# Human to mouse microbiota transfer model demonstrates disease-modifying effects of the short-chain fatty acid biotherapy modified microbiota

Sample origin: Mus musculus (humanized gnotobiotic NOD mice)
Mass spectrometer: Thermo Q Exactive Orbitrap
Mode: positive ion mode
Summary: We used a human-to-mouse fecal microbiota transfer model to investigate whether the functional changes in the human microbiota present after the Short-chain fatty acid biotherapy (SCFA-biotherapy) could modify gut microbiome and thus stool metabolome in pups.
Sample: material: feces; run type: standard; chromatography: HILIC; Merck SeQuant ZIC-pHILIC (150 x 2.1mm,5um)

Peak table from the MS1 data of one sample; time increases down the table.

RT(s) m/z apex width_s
8 97.9915 2.4e5 220
17 340.3275 1.1e5 18
17 340.1805 9.7e4 11
18 340.2943 9.4e4 8
22 103.0868 1.4e5 5
28 98.0714 4.3e5 4
28 101.0711 2.8e5 4
28 140.0822 2.6e5 4
28 117.0661 1.6e5 4
28 110.0714 1.5e5 4
28 156.0772 1.3e5 6
28 167.0929 1.0e5 6
28 154.0979 1.0e5 10
34 340.1915 1.2e5 20
34 227.1392 9.0e4 20
40 103.0868 3.6e5 8
40 119.0818 2.9e5 10
48 340.2038 1.0e5 15
50 103.0867 2.3e5 5
60 128.0821 1.1e5 5
60 340.3160 9.5e4 31
64 103.0868 2.9e5 7
64 340.2943 1.0e5 19
67 100.1121 1.4e5 35
67 340.1905 1.0e5 12
68 102.0915 3.5e5 39
76 140.0822 2.2e5 4
76 122.0718 2.0e5 4
76 128.0822 1.8e5 4
76 110.0715 1.5e5 4
76 124.0873 1.4e5 4
76 137.0827 1.3e5 8
76 123.0667 9.9e4 3
76 126.0665 9.4e4 5
84 103.0868 1.6e5 4
85 340.1925 1.2e5 26
87 100.1121 1.6e5 29
89 340.3160 1.1e5 39
92 103.0868 2.7e5 9
98 453.2780 1.1e5 181
